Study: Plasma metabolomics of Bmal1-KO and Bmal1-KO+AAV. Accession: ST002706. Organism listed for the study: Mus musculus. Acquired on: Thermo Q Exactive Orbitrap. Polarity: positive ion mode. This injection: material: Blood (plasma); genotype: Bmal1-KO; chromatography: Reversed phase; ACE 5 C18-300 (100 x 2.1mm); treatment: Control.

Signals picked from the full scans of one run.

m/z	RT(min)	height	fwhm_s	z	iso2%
167.074	2.24	1.2e5	3	-	-
189.055	2.25	1.5e5	3	-	-
192.068	2.25	4.3e5	3	-	-
153.063	2.25	1.6e5	3	-	-
189.006	2.26	3.5e5	6	-	-
191.039	2.26	2.9e5	5	-	-
113.031	2.26	1.9e5	5	-	-
365.142	2.26	1.7e5	3	-	-
264.037	2.26	1.1e5	3	-	-
226.081	2.27	5.6e5	3	1	-
221.981	2.27	3.5e5	5	-	-
248.063	2.27	2.4e5	3	-	-
244.997	2.27	1.9e5	6	-	-
165.033	2.27	1.4e5	4	-	-
193.028	2.28	3.5e5	5	-	-
125.045	2.28	2.3e5	3	-	-
265.058	2.28	1.7e5	3	-	-
265.021	2.28	1.4e5	4	-	-
221.023	2.28	1.3e5	4	-	-
141.071	2.28	1.3e5	9	-	-
122.036	2.28	1.2e5	5	-	-
133.535	2.28	3.2e5	3	-	-
167.046	2.28	2.2e5	3	2	-
249.081	2.28	2.0e5	3	-	-
144.541	2.28	1.2e5	3	-	-
90.015	2.28	1.1e5	3	-	-
335.117	2.28	4.7e5	3	1	-
275.047	2.28	3.7e5	3	1	-
337.105	2.28	3.6e5	3	1	-
110.528	2.28	2.8e5	4	-	-
217.987	2.28	2.4e5	4	-	-
143.001	2.28	2.2e5	4	-	-
357.064	2.28	1.5e5	3	1	-
360.161	2.28	1.3e5	3	-	-
122.081	2.28	1.1e5	3	-	-
351.095	2.29	6.8e5	3	1	-
366.059	2.29	5.1e5	3	-	-
173.029	2.29	4.1e5	6	-	-
367.067	2.29	4.0e5	3	1	37
99.020	2.29	2.9e5	4	-	-
253.065	2.29	2.0e5	3	-	-
277.076	2.29	1.8e5	3	1	-
243.083	2.29	1.1e6	4	1	-
247.048	2.29	5.2e5	4	1	-
218.995	2.29	3.6e5	3	-	-
293.053	2.29	1.9e5	4	-	-
206.979	2.29	1.9e5	5	-	-
203.022	2.29	1.3e5	3	-	-
124.028	2.29	9.8e5	3	-	-
199.068	2.29	7.3e5	3	1	-
161.012	2.29	1.6e5	4	-	-
177.054	2.29	1.2e5	5	-	-
177.086	2.30	5.2e5	3	1	-
134.026	2.30	5.0e5	3	-	-
159.076	2.30	4.5e5	3	-	-
182.030	2.30	3.7e5	3	-	-
314.122	2.30	2.0e5	3	-	-
101.523	2.30	1.2e5	4	-	-
203.971	2.31	3.8e5	6	-	-
257.146	2.31	2.5e5	7	-	-
302.094	2.31	1.4e5	1	-	-
253.179	2.31	1.2e5	68	-	-
83.061	2.31	2.5e5	10	-	-
109.065	2.31	1.3e5	67	-	-
171.149	2.32	1.1e5	63	-	-
97.101	2.32	1.1e5	49	-	-
285.178	2.33	3.0e5	3	-	-
329.141	2.33	1.8e5	3	-	-
75.032	2.33	1.8e5	2	-	-
149.059	2.33	1.4e5	50	-	-
372.101	2.34	4.3e5	307	-	-
136.021	2.34	1.7e5	51	-	-
125.002	2.34	1.3e5	1	-	-
266.053	2.34	8.2e5	5	-	-
228.097	2.34	6.5e5	5	1	-
75.032	2.34	2.1e5	3	-	-
123.080	2.34	1.2e5	70	-	-
170.057	2.34	1.9e5	4	-	-
88.103	2.34	1.6e5	2	-	-
148.039	2.34	1.2e5	15	-	-
87.094	2.35	3.9e5	4	-	-
135.116	2.35	1.4e5	83	-	-
119.085	2.35	1.3e5	50	-	-
477.169	2.35	1.0e6	4	1	-
432.236	2.35	1.8e5	3	-	-
368.159	2.35	1.6e5	1	-	-
216.054	2.35	1.5e5	2	-	-
134.032	2.35	1.2e5	3	-	-
263.195	2.35	2.6e5	3	-	-
159.137	2.35	2.5e5	85	-	-
173.153	2.35	1.2e5	14	-	-
70.013	2.36	2.8e5	6	-	-
367.157	2.36	9.0e5	6	-	-
135.109	2.36	1.5e5	3	-	-
139.075	2.36	1.2e5	14	-	-
455.186	2.36	1.2e5	2	-	-
212.052	2.36	1.6e5	4	-	-
240.095	2.36	1.4e5	6	-	-
190.070	2.37	4.6e5	4	-	-
183.080	2.37	1.3e5	14	-	-
81.521	2.37	1.2e5	2	-	-
218.112	2.37	2.8e5	3	-	-
145.954	2.37	1.3e5	14	-	-
130.050	2.38	2.2e5	5	-	-
87.081	2.38	1.4e5	3	-	-
116.070	2.38	6.1e5	5	1	-
201.086	2.38	2.0e5	4	-	-
131.071	2.38	1.1e5	7	-	-
190.118	2.39	4.6e5	5	-	-
116.966	2.39	1.2e5	5	-	-
139.963	2.40	1.8e5	19	-	-
176.029	2.40	1.1e5	4	-	-
223.063	2.40	1.4e5	16	-	-
90.055	2.41	4.7e5	4	-	-
114.055	2.41	2.3e5	5	-	-
127.075	2.41	1.9e5	16	-	-
171.063	2.41	1.1e5	3	-	-
132.066	2.41	8.5e5	3	-	-
230.124	2.41	1.2e5	3	-	-
97.992	2.41	1.1e5	3	-	-
149.018	2.41	3.7e5	3	-	-
224.110	2.41	1.2e5	4	-	-
166.017	2.41	1.2e5	3	-	-
105.049	2.42	1.1e6	3	1	-
145.041	2.42	2.2e5	3	-	-
104.042	2.42	4.3e5	3	-	-
113.031	2.42	2.9e5	4	-	-
135.536	2.42	1.2e5	3	-	-
221.092	2.42	1.1e5	3	-	-
160.038	2.43	1.7e5	3	-	-
99.034	2.43	1.2e5	4	-	-
203.052	2.44	1.1e5	9	-	-
108.513	2.45	4.1e5	4	-	-
174.991	2.45	2.6e5	4	-	-
119.090	2.45	2.1e5	12	-	-
167.028	2.45	1.3e5	3	-	-
162.997	2.45	5.9e5	5	-	-
117.518	2.45	5.6e5	4	-	-
73.029	2.46	4.6e5	4	-	-
279.028	2.46	1.9e5	3	-	-
393.033	2.46	1.8e5	3	-	-
207.966	2.46	1.7e5	4	-	-
223.020	2.46	1.5e5	4	-	-
147.012	2.46	7.1e5	3	-	-
275.006	2.46	5.9e5	3	1	-
290.979	2.46	4.0e5	3	1	18
207.007	2.46	2.3e5	4	-	-
259.029	2.46	2.1e5	3	1	-
156.980	2.46	1.6e5	4	-	-
307.981	2.46	1.4e5	3	-	-
129.026	2.46	1.3e5	3	-	-
138.007	2.46	4.6e5	3	-	-
218.958	2.46	3.3e5	3	-	-
235.961	2.46	1.8e5	4	-	-
407.997	2.46	1.6e5	3	1	-
179.013	2.46	1.5e5	4	-	-
187.008	2.46	1.5e5	4	-	-
217.950	2.46	1.2e5	4	-	-
213.979	2.47	4.7e5	3	1	21
120.020	2.47	1.7e5	4	-	-
394.017	2.48	1.2e5	4	-	-
277.000	2.48	4.3e5	5	1	17
189.069	2.48	2.1e5	4	-	-
140.023	2.48	7.3e5	3	-	-
245.050	2.48	1.9e5	5	1	-
261.027	2.49	4.0e5	6	-	-
131.018	2.49	2.2e5	5	-	-
183.041	2.50	2.3e5	2	2	-
183.051	2.50	1.1e5	4	-	-
204.979	2.50	9.4e5	5	1	10
176.051	2.51	5.2e5	3	2	-
263.020	2.51	3.9e5	3	1	16
101.523	2.51	1.4e5	5	-	-
200.000	2.51	1.1e5	5	-	-
161.012	2.51	1.1e5	4	-	-
144.541	2.51	1.1e5	3	-	-
262.012	2.51	3.9e5	3	-	-
233.059	2.51	3.3e5	3	1	-
173.029	2.51	2.8e5	5	-	-
124.028	2.51	1.7e5	3	-	-
165.033	2.51	1.5e5	5	-	-
88.048	2.51	1.5e5	4	-	-
149.018	2.52	7.7e5	3	1	-
189.006	2.52	3.6e5	5	-	-
193.028	2.52	2.8e5	4	-	-
247.048	2.52	2.7e5	3	-	-
110.528	2.52	5.9e5	4	-	-
221.981	2.52	2.6e5	5	-	-
122.036	2.52	2.6e5	5	-	-
125.045	2.52	1.3e5	3	-	-
191.039	2.53	2.7e5	5	1	14
203.971	2.53	2.2e5	5	-	-
207.017	2.53	1.5e5	5	-	-
244.997	2.53	1.3e5	5	-	-
86.060	2.54	2.2e5	6	-	-
99.531	2.55	3.7e5	14	-	-
176.971	2.55	2.6e5	7	-	-
88.023	2.55	6.5e5	13	-	-
97.008	2.55	1.6e5	13	-	-
162.967	2.55	1.3e5	15	-	-
161.969	2.56	2.7e5	13	-	-
126.055	2.56	2.5e5	3	-	-
143.996	2.56	2.4e5	10	-	-
146.117	2.56	2.4e5	3	-	-
105.003	2.56	2.1e5	6	1	14
200.972	2.56	1.8e5	14	-	-
148.018	2.56	1.2e5	8	-	-
125.002	2.57	1.7e5	15	-	-
130.017	2.57	1.3e5	13	-	-
83.022	2.57	2.2e5	12	-	-
129.020	2.57	1.2e5	16	-	-
171.992	2.57	1.1e5	15	-	-
157.083	2.58	3.9e5	3	1	-
129.066	2.58	3.1e5	3	-	-
135.945	2.58	2.5e5	9	-	-
144.956	2.58	1.5e5	14	-	-
203.138	2.58	4.5e5	3	1	-
117.091	2.58	2.9e5	273	-	-
135.101	2.58	2.4e5	3	-	-
187.071	2.58	3.6e5	4	1	-
147.076	2.58	2.5e5	4	-	-
186.980	2.58	1.3e5	14	-	-
257.146	2.59	3.9e5	5	-	-
299.194	2.59	1.9e5	1	-	-
75.031	2.60	2.4e5	1	-	-
87.081	2.60	1.2e5	2	-	-
81.521	2.60	1.2e5	1	-	-
209.053	2.60	1.1e5	3	-	-
164.146	2.60	7.6e5	2	-	-
182.115	2.60	4.2e5	3	-	-
95.153	2.60	5.1e5	3	-	-
140.151	2.60	4.4e5	3	-	-
116.107	2.60	1.2e5	1	-	-
160.132	2.60	1.1e6	6	-	-
169.058	2.60	2.5e5	2	-	-
155.106	2.61	3.0e5	310	-	-
373.097	2.61	2.9e5	87	-	-
160.104	2.62	3.6e5	5	-	-
73.029	2.62	3.2e5	3	-	-
176.065	2.62	9.2e5	7	-	-
137.118	2.62	8.8e5	6	-	-
170.058	2.62	3.1e5	6	-	-
103.076	2.62	1.6e5	2	-	-
432.236	2.62	3.2e5	4	-	-
263.196	2.63	5.5e5	4	-	-
83.061	2.63	2.7e5	4	-	-
72.081	2.63	2.0e5	3	-	-
75.031	2.63	5.8e5	3	-	-
285.178	2.63	5.1e5	4	-	-
73.065	2.63	3.4e5	32	-	-
125.060	2.63	2.1e5	86	-	-
87.094	2.64	4.8e5	6	-	-
149.023	2.64	2.8e5	222	-	-
216.054	2.64	2.5e5	6	-	-
141.091	2.64	2.4e5	56	-	-
123.117	2.65	2.2e5	223	-	-
123.080	2.65	1.6e5	55	-	-
111.117	2.66	3.1e5	318	-	-
135.109	2.66	2.7e5	5	-	-
70.013	2.66	2.7e5	3	-	-
137.132	2.66	4.1e5	281	-	-
85.065	2.66	1.8e5	213	-	-
141.071	2.66	1.6e5	3	-	-
97.101	2.66	1.5e5	1	-	-
75.031	2.67	3.7e5	2	-	-
81.521	2.67	1.6e5	5	-	-
139.075	2.67	1.5e5	207	-	-
329.142	2.67	1.3e5	4	-	-
131.943	2.67	2.9e5	2	-	-
115.112	2.67	2.6e5	222	-	-
97.008	2.67	1.6e5	1	-	-
135.080	2.67	1.6e5	220	-	-
119.085	2.67	1.3e5	5	-	-
83.086	2.68	1.9e5	1	-	-
144.956	2.68	1.4e5	2	-	-
220.182	2.68	2.0e5	221	-	-
81.070	2.68	2.5e5	194	-	-
136.021	2.68	1.6e5	55	-	-
116.966	2.68	1.4e5	2	-	-
203.052	2.68	1.2e5	5	-	-
128.107	2.68	1.1e5	54	-	-
70.013	2.69	2.5e5	2	-	-
213.036	2.69	1.6e5	3	-	-
322.014	2.70	1.2e5	1	-	-
167.106	2.70	1.5e5	54	-	-
191.054	2.70	1.9e5	4	-	-
143.034	2.71	1.2e5	4	-	-
257.146	2.71	4.4e5	8	-	-
87.081	2.71	1.3e5	54	-	-
75.031	2.73	1.2e5	1	-	-
154.966	2.73	1.1e5	105	-	-
107.086	2.73	1.1e5	220	-	-
97.065	2.74	1.3e5	52	-	-
139.963	2.76	2.2e5	198	-	-
166.072	2.78	6.1e5	4	1	-
155.045	2.80	1.2e5	4	-	-
190.016	2.81	3.6e5	4	1	-
110.060	2.81	3.5e5	4	-	-
157.097	2.85	1.7e5	4	-	-
130.086	2.86	2.5e5	5	-	-
276.143	2.89	4.4e5	5	-	-
144.102	2.89	2.6e5	7	1	-
226.083	2.92	2.8e5	4	1	-
203.007	2.92	2.6e5	4	-	-
181.025	2.92	1.2e5	4	-	-
143.118	2.95	6.0e5	6	1	-
126.091	2.95	2.2e5	6	1	-
229.087	3.02	1.2e5	7	2	-
133.049	3.03	6.2e5	5	1	-
264.049	3.04	2.1e5	4	2	-
171.534	3.04	7.1e5	5	2	-
511.128	3.04	1.2e5	3	1	-
283.032	3.04	2.1e5	4	-	-
329.028	3.04	1.5e5	5	-	-
345.000	3.04	1.4e5	5	-	-
343.992	3.04	1.3e5	5	-	-
126.066	3.06	1.1e5	4	-	-
258.108	3.07	1.3e5	4	-	-
253.081	3.09	2.4e5	5	1	-
162.058	3.13	9.5e5	5	-	-
229.093	3.14	1.3e5	4	-	-
251.074	3.14	2.4e5	4	1	-
304.102	3.15	1.1e5	4	-	-
309.057	3.15	2.0e5	5	1	-
153.955	3.16	1.1e5	31	-	-
276.143	3.19	9.0e5	6	1	-
191.102	3.19	2.7e5	5	1	-
202.118	3.19	1.8e5	14	-	-
140.034	3.20	7.4e5	5	1	-
103.039	3.20	2.4e5	195	-	-
185.042	3.20	2.1e5	5	-	-
127.039	3.22	2.8e5	8	-	-
129.066	3.22	4.1e5	4	1	-
151.039	3.24	1.3e5	4	-	-
188.128	3.26	7.1e5	6	1	-
162.967	3.26	1.4e5	191	-	-
158.154	3.28	1.9e5	13	1	-
130.086	3.28	1.4e5	8	-	-
240.108	3.30	2.8e5	5	1	-
145.049	3.31	2.4e5	11	-	-
78.055	3.31	1.1e5	6	-	-
162.058	3.34	2.1e5	5	-	-
83.022	3.38	2.7e5	29	-	-
148.018	3.38	1.5e5	51	-	-
129.052	3.38	1.3e5	32	-	-
225.086	3.39	1.4e5	5	-	-
125.060	3.42	2.1e5	196	-	-
243.083	3.43	1.6e5	5	-	-
153.054	3.44	1.7e5	157	-	-
128.019	3.47	1.1e6	196	-	-
148.039	3.48	1.2e5	53	-	-
238.093	3.49	1.1e5	4	-	-
167.070	3.51	1.6e5	9	-	-
127.050	3.52	1.9e5	4	-	-
257.146	3.52	3.2e5	2	1	-
156.042	3.52	8.7e5	22	1	7
344.133	3.54	5.9e5	5	-	-
106.992	3.54	2.2e5	54	-	-
130.017	3.54	1.8e5	190	-	-
171.138	3.54	1.4e5	218	-	-
102.970	3.55	3.0e5	184	-	-
223.063	3.55	1.4e5	190	-	-
110.009	3.55	5.5e5	113	-	-
70.013	3.55	2.4e5	2	-	-
129.091	3.55	2.4e5	223	-	-
124.047	3.56	3.9e5	6	-	-
364.157	3.57	1.3e5	4	-	-
210.082	3.57	6.9e5	4	-	-
129.064	3.57	2.5e5	4	-	-
144.956	3.57	1.6e5	80	-	-
120.057	3.57	1.5e5	6	-	-
158.071	3.57	1.4e5	2	-	-
134.987	3.57	1.4e5	182	-	-
226.056	3.57	1.2e5	4	-	-
143.143	3.57	1.2e5	192	-	-
95.049	3.57	1.1e5	5	-	-
84.081	3.57	7.7e5	2	-	-
77.039	3.57	2.8e5	3	-	-
70.013	3.57	2.6e5	5	-	-
226.044	3.57	2.5e5	6	-	-
109.065	3.57	1.8e5	89	-	-
181.073	3.57	1.2e5	4	-	-
131.107	3.57	1.2e5	189	-	-
253.179	3.57	1.2e5	218	-	-
185.983	3.57	1.2e5	51	-	-
363.154	3.58	6.8e5	4	-	-
121.065	3.58	6.0e5	10	-	-
187.097	3.58	2.9e5	4	-	-
196.056	3.58	2.3e5	4	-	-
266.033	3.58	2.0e5	6	-	-
86.993	3.58	1.7e5	179	-	-
282.005	3.58	1.5e5	4	-	-
125.069	3.58	1.4e5	4	-	-
83.061	3.58	2.2e5	10	-	-
189.104	3.58	5.6e5	5	-	-
385.135	3.58	3.3e5	4	1	-
221.041	3.58	1.7e5	4	-	-
316.136	3.58	1.6e5	4	-	-
222.035	3.58	1.3e5	4	-	-
108.053	3.59	1.1e5	11	-	-
